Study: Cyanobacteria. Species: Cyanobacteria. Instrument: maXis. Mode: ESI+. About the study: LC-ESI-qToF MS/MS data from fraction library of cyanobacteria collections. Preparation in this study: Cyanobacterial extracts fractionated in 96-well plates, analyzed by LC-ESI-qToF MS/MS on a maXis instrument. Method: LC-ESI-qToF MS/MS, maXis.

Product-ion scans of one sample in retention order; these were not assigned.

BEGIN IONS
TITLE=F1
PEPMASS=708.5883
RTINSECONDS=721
146.153 6
227.006 10
264.155 7
291.223 6
291.298 7
367.073 6
437.259 7
439.306 30
440.319 8
453.777 7
495.244 6
495.384 100
496.387 49
497.387 20
501.067 6
551.457 73
552.465 34
593.502 7
607.534 27
608.531 16
609.553 6
662.591 6
663.614 88
664.613 32
665.617 16
666.609 8
688.981 9
705.648 10
END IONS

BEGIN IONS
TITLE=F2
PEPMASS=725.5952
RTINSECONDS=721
685.599 100
686.603 44
687.605 13
END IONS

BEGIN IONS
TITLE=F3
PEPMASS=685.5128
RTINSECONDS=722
684.434 1
685.321 1
685.438 100
END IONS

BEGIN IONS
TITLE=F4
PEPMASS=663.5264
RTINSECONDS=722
132.990 11
158.963 29
249.108 11
278.283 10
301.837 11
311.215 10
323.212 9
331.718 9
362.935 14
363.177 10
363.942 13
383.146 34
384.384 10
385.150 12
388.872 10
435.975 12
439.200 80
440.208 31
464.185 11
495.265 100
496.268 63
497.278 18
498.914 10
551.324 28
552.340 14
553.313 10
607.392 22
608.397 30
END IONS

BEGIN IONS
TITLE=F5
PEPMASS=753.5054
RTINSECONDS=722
158.960 5
226.951 10
362.942 5
419.248 5
423.254 5
424.266 5
470.280 5
480.228 5
522.302 8
614.995 5
619.538 5
627.324 5
653.322 5
682.537 5
685.437 100
685.565 8
686.437 38
687.436 24
696.352 5
709.380 11
710.377 11
711.378 12
726.460 8
737.363 5
749.525 6
750.523 15
750.620 5
751.534 16
END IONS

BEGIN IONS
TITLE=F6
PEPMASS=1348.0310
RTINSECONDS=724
227.006 4
281.870 2
369.253 2
392.935 2
413.280 2
431.012 4
499.022 5
534.552 3
567.025 2
632.643 3
635.032 3
681.134 2
685.596 100
686.602 47
687.603 17
688.619 4
692.788 3
703.023 4
703.615 4
709.981 2
727.659 2
775.697 3
955.134 2
1018.649 2
1043.045 2
1180.061 2
1263.869 2
1321.301 3
END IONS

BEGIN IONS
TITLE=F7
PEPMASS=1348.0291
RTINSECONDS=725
159.034 3
217.024 3
217.764 4
227.059 6
298.943 3
309.143 2
363.105 2
369.337 3
431.119 2
443.130 3
463.063 2
499.137 3
567.152 4
574.373 2
657.457 2
683.854 2
685.758 100
686.761 55
687.762 6
688.762 3
689.783 2
703.796 3
737.555 2
742.195 3
915.168 2
1021.795 3
1179.338 3
1191.760 3
END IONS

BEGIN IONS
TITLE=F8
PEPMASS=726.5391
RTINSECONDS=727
685.761 100
686.765 40
687.768 12
END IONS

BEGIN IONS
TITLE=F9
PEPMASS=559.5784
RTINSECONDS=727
217.027 41
227.062 100
244.078 76
272.029 53
280.335 59
285.051 43
295.088 51
353.074 30
385.379 51
421.994 41
425.325 41
516.759 43
518.764 40
526.760 60
542.747 39
556.488 38
556.864 48
557.535 60
557.742 56
557.818 44
559.582 43
END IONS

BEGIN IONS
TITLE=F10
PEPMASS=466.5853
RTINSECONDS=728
159.039 40
227.059 79
266.087 35
450.680 100
463.999 38
464.505 30
END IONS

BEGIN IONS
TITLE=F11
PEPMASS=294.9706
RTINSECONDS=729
91.022 7
133.161 7
157.061 7
159.041 61
160.210 28
220.993 8
227.059 100
237.223 6
293.278 6
293.311 5
293.343 7
END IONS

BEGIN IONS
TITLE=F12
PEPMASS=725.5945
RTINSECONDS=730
227.055 3
593.098 2
685.763 100
686.767 53
687.770 13
688.773 4
END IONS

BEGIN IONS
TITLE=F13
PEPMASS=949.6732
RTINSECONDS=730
146.187 11
201.046 14
227.062 28
243.038 10
329.387 11
363.100 16
431.131 17
466.747 29
467.762 14
499.141 11
503.486 100
504.487 36
505.488 14
506.498 14
519.489 10
523.533 11
534.523 26
536.524 11
548.536 14
564.534 11
611.582 11
621.568 15
623.562 12
648.593 20
686.760 16
707.649 49
708.655 29
917.984 12
END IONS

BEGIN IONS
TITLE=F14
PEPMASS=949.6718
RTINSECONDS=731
134.084 7
173.170 8
201.043 8
227.061 17
229.070 7
288.267 7
289.309 6
295.076 8
296.078 6
452.725 7
460.743 7
466.771 7
488.449 7
503.483 100
504.486 26
507.472 7
515.115 7
595.550 7
621.566 12
622.584 8
623.589 9
647.590 10
707.644 38
708.646 22
710.653 9
747.056 7
788.685 8
917.974 9
END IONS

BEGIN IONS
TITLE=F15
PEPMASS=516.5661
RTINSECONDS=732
107.007 32
122.147 29
227.057 100
244.056 28
245.056 27
335.167 27
338.194 26
339.073 42
363.088 32
383.355 33
430.974 32
447.316 26
448.487 27
450.204 38
473.949 32
482.511 31
514.663 30
514.768 29
END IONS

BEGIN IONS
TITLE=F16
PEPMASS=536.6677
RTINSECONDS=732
201.051 50
216.897 51
266.098 55
275.267 46
366.308 50
438.706 37
472.027 49
477.013 44
478.762 37
492.785 100
494.769 46
504.061 41
511.768 45
512.547 36
518.730 40
518.814 86
521.836 50
533.595 49
533.831 55
534.608 67
534.823 57
534.848 59
END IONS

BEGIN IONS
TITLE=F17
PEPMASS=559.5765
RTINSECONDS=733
159.044 35
217.027 41
227.058 100
263.258 32
279.338 38
280.322 37
287.064 31
301.362 34
322.376 33
337.367 34
353.066 38
363.109 41
375.102 35
433.124 31
467.350 36
490.681 32
491.704 35
493.246 32
494.108 34
502.551 33
503.461 37
516.763 38
518.824 31
526.551 35
529.987 35
557.351 44
557.490 32
557.756 90
END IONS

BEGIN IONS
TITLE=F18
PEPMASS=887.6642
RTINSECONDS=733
108.016 22
194.206 19
227.059 89
243.043 20
363.098 25
448.115 21
451.209 23
459.692 24
473.120 19
483.205 20
516.515 18
531.477 19
533.618 22
548.538 23
549.529 30
573.626 18
576.557 26
590.733 18
608.582 45
609.577 37
626.706 18
749.906 18
751.884 31
787.958 18
827.954 46
840.636 19
885.971 100
886.081 23
END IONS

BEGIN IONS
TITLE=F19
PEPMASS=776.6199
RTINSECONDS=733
133.166 33
203.121 41
227.057 100
242.272 35
295.072 35
301.323 38
302.316 30
337.085 31
363.099 51
363.129 40
431.123 51
439.356 33
441.507 32
466.747 32
480.736 33
494.746 33
494.810 38
497.545 70
498.537 33
499.135 38
505.088 33
519.538 49
522.840 62
523.846 33
526.967 38
728.849 33
772.135 31
773.216 42
END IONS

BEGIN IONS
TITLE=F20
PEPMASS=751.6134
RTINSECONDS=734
129.131 22
134.975 17
146.186 27
147.191 21
227.061 43
266.087 18
295.081 18
346.409 16
365.100 19
431.115 28
447.204 16
485.570 19
494.800 37
522.858 22
615.410 18
685.763 64
686.763 23
695.780 18
709.715 70
710.720 48
711.727 53
712.724 21
747.924 19
748.210 100
749.212 38
749.866 82
749.965 22
750.070 22
END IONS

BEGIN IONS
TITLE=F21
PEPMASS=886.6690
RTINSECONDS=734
227.057 100
320.263 26
335.413 24
353.066 23
363.098 35
431.116 38
457.049 24
466.753 28
487.462 28
494.800 34
547.165 27
547.384 26
548.519 51
549.533 41
550.539 24
575.533 50
582.114 23
608.563 38
609.575 31
611.595 39
629.784 26
658.726 29
751.886 98
827.959 46
883.042 33
883.884 28
884.896 27
885.024 27
END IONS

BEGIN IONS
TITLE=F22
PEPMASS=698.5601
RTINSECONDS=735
150.132 9
159.041 9
217.023 8
227.060 100
228.058 8
288.100 7
290.789 8
355.061 9
363.101 21
367.225 7
389.022 8
431.117 37
431.170 9
432.135 9
499.141 22
499.195 9
523.836 8
529.226 7
544.519 8
551.623 8
565.753 7
567.158 25
608.846 8
635.171 17
678.147 7
686.575 8
695.823 7
696.037 8
END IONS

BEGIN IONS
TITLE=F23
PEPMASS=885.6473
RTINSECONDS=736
159.036 67
190.222 48
217.028 37
227.059 100
228.062 36
234.982 40
278.344 40
360.034 34
363.092 38
389.031 40
431.116 59
449.490 40
463.533 35
467.794 43
549.532 85
550.537 48
582.259 36
584.156 37
584.192 35
608.579 79
751.885 40
752.891 56
761.020 35
791.252 55
825.921 45
828.965 66
838.752 38
883.019 54
END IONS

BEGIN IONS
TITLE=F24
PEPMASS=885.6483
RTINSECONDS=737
159.003 62
227.005 100
229.037 27
295.021 29
363.015 33
369.267 24
389.949 24
431.012 41
473.348 36
495.441 31
495.691 34
516.385 44
529.158 23
548.406 34
549.403 66
549.797 24
575.408 29
592.968 30
608.420 30
751.711 65
753.726 32
815.704 27
825.736 28
827.762 40
828.755 38
881.838 39
882.803 37
883.921 37
END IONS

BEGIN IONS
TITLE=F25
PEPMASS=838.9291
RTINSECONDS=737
159.006 14
172.138 7
201.001 7
227.007 100
228.009 16
275.262 7
292.281 7
293.027 7
295.010 19
313.021 7
363.018 28
431.019 18
432.025 7
461.353 7
499.026 18
519.403 9
567.026 27
635.024 20
658.762 8
703.037 38
740.963 7
767.615 8
767.703 7
770.805 8
771.046 11
772.683 9
775.724 28
789.499 7
END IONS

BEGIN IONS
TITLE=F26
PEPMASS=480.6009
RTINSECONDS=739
134.102 38
144.141 50
158.958 37
228.236 34
243.292 32
254.287 41
284.282 56
393.400 33
411.262 42
435.234 32
436.971 39
442.307 33
465.252 42
477.209 37
477.483 33
478.238 58
478.469 26
478.511 51
478.543 100
END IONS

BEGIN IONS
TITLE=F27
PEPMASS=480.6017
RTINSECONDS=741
208.883 40
226.950 86
228.231 44
242.289 75
246.031 37
256.306 75
296.253 40
300.688 36
315.154 45
343.139 35
361.280 41
389.750 52
394.166 35
395.135 55
422.455 51
441.290 35
461.354 40
477.278 36
478.135 39
478.243 100
478.531 39
END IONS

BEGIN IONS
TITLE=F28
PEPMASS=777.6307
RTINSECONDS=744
115.956 10
165.128 10
226.953 41
313.273 11
336.925 11
353.267 10
371.158 10
431.073 11
481.567 10
485.278 12
490.258 10
497.305 22
498.310 15
507.166 11
520.296 13
522.603 14
523.604 16
524.348 10
631.833 10
702.853 12
711.882 10
718.742 10
774.599 10
774.876 37
775.430 10
775.532 100
775.624 11
775.878 13
END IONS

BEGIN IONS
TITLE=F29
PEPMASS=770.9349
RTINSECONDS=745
108.082 8
156.982 7
158.964 27
226.952 100
227.952 10
282.088 6
294.932 8
313.278 8
330.253 7
332.691 8
362.928 48
430.915 65
431.917 11
431.963 8
497.309 11
498.902 82
499.904 10
519.277 8
519.428 8
566.890 56
566.980 7
567.897 9
634.885 35
702.471 6
702.869 22
703.616 7
767.511 11
767.648 9
END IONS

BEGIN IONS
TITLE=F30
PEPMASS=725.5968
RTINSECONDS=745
136.065 6
137.133 5
201.074 6
219.106 5
231.252 4
243.078 4
252.881 4
305.204 5
320.860 11
336.930 5
343.208 8
359.418 6
467.529 5
469.278 19
470.278 7
485.140 5
497.307 7
498.310 4
539.278 5
591.334 5
680.680 4
685.437 100
686.439 57
687.443 14
687.597 5
722.589 8
723.488 7
723.600 5
END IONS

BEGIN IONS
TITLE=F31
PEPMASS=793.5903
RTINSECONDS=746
145.053 5
158.971 5
226.953 13
285.251 8
295.155 5
320.878 9
321.238 7
405.843 5
430.916 8
441.278 5
469.274 20
470.284 6
474.977 5
494.562 7
497.312 7
533.269 5
627.297 7
634.896 5
668.380 5
724.460 5
725.517 100
726.522 32
727.518 14
728.526 7
747.545 8
756.528 6
791.117 5
793.582 14
END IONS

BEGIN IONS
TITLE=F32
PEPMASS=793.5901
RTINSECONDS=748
99.114 2
299.068 2
362.936 3
466.538 2
467.539 2
469.279 7
470.279 2
476.308 2
488.876 3
497.309 8
498.315 3
512.326 2
725.520 100
726.520 38
727.526 11
728.530 3
747.488 5
756.525 2
790.691 2
END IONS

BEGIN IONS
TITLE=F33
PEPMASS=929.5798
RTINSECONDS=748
104.995 10
139.865 9
151.841 9
158.967 10
226.953 30
299.070 14
459.423 11
469.276 36
478.865 10
494.549 10
497.307 25
498.311 9
509.268 12
522.611 9
523.593 14
547.474 9
582.914 11
659.099 9
725.516 100
726.520 61
727.393 11
727.519 11
747.497 13
793.507 10
883.479 25
884.480 10
899.586 10
927.557 12
END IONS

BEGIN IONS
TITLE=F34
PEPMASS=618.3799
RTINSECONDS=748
192.148 10
221.119 9
299.031 12
299.109 8
314.871 8
315.058 100
316.055 20
317.053 53
333.067 80
334.073 21
335.066 40
345.058 9
493.843 8
521.222 84
522.230 21
523.221 34
524.223 8
525.215 11
564.257 7
576.642 8
577.287 82
578.296 39
579.282 61
580.289 14
581.314 11
582.907 8
586.417 8
606.959 7
END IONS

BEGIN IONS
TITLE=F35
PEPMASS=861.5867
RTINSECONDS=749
107.962 4
226.949 4
239.236 4
265.952 3
294.944 4
313.266 4
313.295 4
336.929 4
351.035 4
352.905 4
375.163 3
377.275 3
378.900 4
466.524 3
469.275 18
470.295 4
470.325 3
475.327 4
497.307 16
498.306 6
722.816 4
725.516 100
726.520 63
727.522 14
728.529 5
858.674 3
859.119 4
859.694 5
END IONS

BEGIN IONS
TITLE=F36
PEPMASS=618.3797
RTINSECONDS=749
299.025 20
315.056 100
316.059 17
317.052 47
318.056 25
333.068 89
334.069 32
335.065 25
336.068 15
343.062 8
345.057 8
356.077 8
521.222 69
522.228 18
523.221 22
524.224 21
562.246 10
564.249 9
571.030 9
577.285 75
577.458 8
578.289 40
579.284 39
580.284 12
582.913 8
584.904 8
608.866 8
615.573 9
END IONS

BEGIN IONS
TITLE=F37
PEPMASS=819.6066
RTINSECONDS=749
158.964 11
162.114 9
216.916 6
226.950 20
255.232 6
294.941 6
299.009 6
299.199 6
430.944 6
469.281 12
497.299 12
522.586 7
523.317 7
538.316 6
546.156 7
560.607 6
679.961 6
751.529 100
752.539 41
753.531 16
756.519 8
773.498 7
773.604 6
774.510 9
787.039 7
816.764 6
817.520 9
819.606 21
END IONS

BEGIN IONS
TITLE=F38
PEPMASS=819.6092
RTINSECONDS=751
158.985 3
165.187 2
181.179 3
226.975 9
259.109 3
263.155 3
287.235 3
362.974 2
430.954 4
448.346 4
469.327 4
470.323 4
479.017 2
497.360 3
498.367 3
499.983 2
523.378 3
566.945 3
613.814 3
685.569 2
751.614 100
752.457 2
752.622 41
753.622 11
754.620 5
773.595 6
774.603 3
816.864 2
END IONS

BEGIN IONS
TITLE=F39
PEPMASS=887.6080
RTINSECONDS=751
226.974 19
309.311 8
362.958 6
404.011 7
430.953 11
431.025 6
442.965 8
448.346 7
459.276 7
469.326 8
482.494 6
488.444 7
495.343 7
497.357 21
498.374 7
498.961 12
523.391 15
531.044 6
566.967 9
577.354 7
591.319 7
684.943 7
751.613 100
751.748 7
752.612 68
753.610 10
754.613 7
885.651 15
END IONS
